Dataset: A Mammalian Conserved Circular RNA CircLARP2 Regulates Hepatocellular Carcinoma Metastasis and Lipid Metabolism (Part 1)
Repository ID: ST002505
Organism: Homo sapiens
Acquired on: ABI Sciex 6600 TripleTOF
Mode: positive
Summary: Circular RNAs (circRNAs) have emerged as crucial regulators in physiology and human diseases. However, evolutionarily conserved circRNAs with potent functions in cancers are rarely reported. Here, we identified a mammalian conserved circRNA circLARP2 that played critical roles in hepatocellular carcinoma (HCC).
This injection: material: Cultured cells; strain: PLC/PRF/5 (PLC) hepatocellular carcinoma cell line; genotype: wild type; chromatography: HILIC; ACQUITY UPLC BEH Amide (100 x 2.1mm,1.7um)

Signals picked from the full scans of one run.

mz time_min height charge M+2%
189.157 8.53 1.7e4 1 -
130.083 8.53 1.6e4 - -
246.181 8.53 6.7e3 - -
241.027 8.53 4.4e3 - -
84.080 8.53 9.1e3 - -
105.107 8.53 2.4e3 - -
774.134 8.54 4.4e3 - -
175.143 8.54 4.2e3 - -
773.900 8.54 3.8e3 - -
366.004 8.55 9.5e3 - -
298.187 8.55 7.5e3 - -
242.123 8.55 2.5e3 - -
232.166 8.55 8.1e3 - -
773.880 8.55 2.3e3 - -
774.149 8.56 5.2e3 - -
157.063 8.56 2.4e3 - -
296.114 8.57 8.3e3 - -
449.077 8.57 2.7e3 - -
298.050 8.57 2.6e3 - -
366.141 8.57 2.3e3 - -
428.105 8.57 7.2e3 - -
428.032 8.57 5.0e3 - -
819.147 8.59 7.4e3 - -
744.769 8.59 6.1e3 - -
744.864 8.59 5.7e3 - -
1023.696 8.59 5.7e3 - -
744.593 8.59 4.8e3 - -
768.275 8.59 4.6e3 2 -
241.032 8.59 3.6e3 - -
279.157 8.59 2.9e3 - -
910.053 8.59 2.6e3 - -
909.829 8.59 2.5e3 - -
909.936 8.59 2.4e3 - -
369.146 8.60 1.6e4 - -
130.085 8.60 1.6e4 - -
366.001 8.60 4.8e3 - -
1023.811 8.60 4.6e3 - -
819.349 8.60 4.4e3 - -
204.153 8.60 2.5e3 - -
250.092 8.61 1.6e4 1 -
222.028 8.61 6.8e3 - -
329.140 8.61 2.6e3 - -
484.269 8.61 2.5e3 - -
170.091 8.62 1.5e4 - -
146.981 8.62 5.0e3 - -
170.058 8.62 3.9e3 - -
246.183 8.62 3.4e3 - -
737.619 8.63 3.3e3 - -
111.074 8.64 2.4e3 - -
158.093 8.65 3.5e3 - -
857.962 8.65 3.0e3 - -
859.765 8.66 1.4e4 - -
232.168 8.66 8.4e3 - -
857.869 8.66 7.8e3 - -
166.062 8.66 7.2e3 - -
859.370 8.66 6.7e3 2 -
714.559 8.67 2.2e4 3 -
779.337 8.67 2.0e4 - -
859.566 8.67 2.0e4 - -
659.902 8.67 1.8e4 - -
1071.967 8.67 1.5e4 - -
953.186 8.67 1.2e4 - -
781.616 8.67 1.2e4 - -
954.854 8.67 1.1e4 3 -
716.564 8.67 1.1e4 - -
659.593 8.67 1.1e4 - -
1074.084 8.67 1.1e4 2 -
715.064 8.67 1.1e4 - -
857.063 8.67 1.0e4 1 -
1072.086 8.67 9.5e3 - -
1074.706 8.67 8.4e3 - -
779.251 8.67 8.3e3 - -
661.522 8.67 6.3e3 - -
781.879 8.67 5.8e3 - -
861.869 8.67 5.5e3 - -
955.399 8.67 5.5e3 - -
780.066 8.67 4.6e3 - -
716.734 8.67 4.3e3 - -
716.806 8.67 3.5e3 - -
661.364 8.67 3.3e3 - -
737.871 8.67 3.0e3 - -
715.147 8.67 3.0e3 - -
1074.836 8.67 3.0e3 - -
957.402 8.67 2.7e3 - -
859.971 8.67 2.4e3 - -
1094.466 8.67 2.4e3 - -
714.649 8.68 2.1e4 3 -
955.068 8.68 1.9e4 - -
659.743 8.68 1.8e4 - -
1071.214 8.68 1.8e4 2 -
779.882 8.68 1.6e4 - -
781.519 8.68 1.5e4 - -
1074.203 8.68 1.4e4 - -
1074.331 8.68 1.4e4 - -
859.666 8.68 1.3e4 - -
859.469 8.68 1.2e4 - -
952.188 8.68 1.1e4 - -
781.795 8.68 1.0e4 - -
779.976 8.68 9.2e3 - -
1073.957 8.68 9.0e3 1 -
659.666 8.68 8.5e3 - -
716.643 8.68 6.5e3 - -
659.984 8.68 6.1e3 - -
716.387 8.68 5.9e3 - -
861.965 8.68 5.5e3 - -
287.171 8.68 4.1e3 - -
1077.203 8.68 3.9e3 - -
781.354 8.68 3.1e3 - -
1071.205 8.69 1.5e4 2 -
781.428 8.69 1.2e4 - -
781.696 8.69 1.1e4 - -
659.821 8.69 1.0e4 - -
955.303 8.69 8.6e3 - -
953.074 8.69 8.0e3 - -
252.165 8.69 7.9e3 - -
503.314 8.69 5.8e3 - -
612.840 8.69 5.2e3 - -
612.694 8.69 3.2e3 - -
660.052 8.69 3.2e3 - -
1076.955 8.69 2.7e3 - -
954.960 8.71 1.6e4 - -
781.606 8.71 9.2e3 - -
659.676 8.71 8.5e3 - -
781.971 8.71 3.6e3 - -
957.520 8.71 3.1e3 - -
783.610 8.71 2.4e3 - -
955.420 8.72 3.8e3 - -
149.024 8.72 3.5e3 - -
189.158 8.73 7.3e3 - -
84.079 8.73 4.8e3 - -
212.042 8.73 2.3e3 - -
203.148 8.74 9.6e3 - -
203.150 8.75 8.9e3 - -
369.137 8.76 6.3e3 - -
157.077 8.76 3.1e3 - -
428.031 8.76 2.3e3 1 -
389.118 8.77 7.3e3 - -
369.250 8.77 2.5e3 - -
509.078 8.77 2.5e3 - -
116.070 8.78 2.8e3 - -
956.527 8.80 5.2e3 - -
348.072 8.80 3.7e3 - -
242.640 8.80 3.4e3 - -
80.974 8.80 2.5e3 - -
858.778 8.81 1.1e4 1 -
715.982 8.81 7.2e3 - -
401.139 8.81 6.1e3 - -
264.046 8.81 4.2e3 - -
170.057 8.81 2.4e3 - -
780.884 8.82 4.3e3 - -
716.398 8.82 2.7e3 - -
437.899 8.82 2.6e3 - -
661.058 8.82 2.4e3 - -
954.408 8.83 7.5e3 - -
717.644 8.83 5.6e3 - -
428.251 8.83 2.4e3 2 -
782.702 8.84 4.6e3 - -
860.869 8.84 4.3e3 - -
74.095 8.84 3.4e3 - -
118.086 8.84 2.8e3 - -
952.533 8.84 2.5e3 - -
715.895 8.85 8.2e3 - -
1073.330 8.85 4.9e3 - -
355.155 8.85 4.6e3 - -
859.170 8.85 3.8e3 - -
662.594 8.85 3.6e3 - -
717.808 8.85 3.0e3 - -
241.029 8.85 2.9e3 - -
189.134 8.85 2.4e3 - -
956.631 8.85 2.4e3 - -
780.799 8.86 9.1e3 - -
780.982 8.86 6.0e3 - -
660.905 8.86 5.6e3 - -
954.295 8.86 4.0e3 - -
582.206 8.86 4.0e3 1 -
715.643 8.86 3.9e3 2 -
326.010 8.86 3.6e3 - -
858.584 8.86 2.8e3 - -
956.522 8.86 2.8e3 - -
662.519 8.86 2.6e3 - -
233.170 8.86 2.6e3 - -
716.225 8.86 2.5e3 - -
715.809 8.86 9.3e3 - -
715.972 8.86 8.6e3 - -
660.830 8.86 4.7e3 - -
953.972 8.86 4.5e3 - -
861.077 8.86 3.4e3 - -
158.090 8.86 3.2e3 - -
249.053 8.86 3.0e3 - -
953.851 8.86 3.0e3 3 -
359.186 8.87 1.0e4 - -
298.095 8.87 7.6e3 - -
780.878 8.87 7.3e3 - -
780.701 8.87 6.8e3 - -
954.077 8.87 5.8e3 1 -
858.967 8.87 5.7e3 - -
782.974 8.87 5.2e3 - -
660.751 8.87 4.3e3 - -
782.794 8.87 3.9e3 - -
205.086 8.87 3.5e3 - -
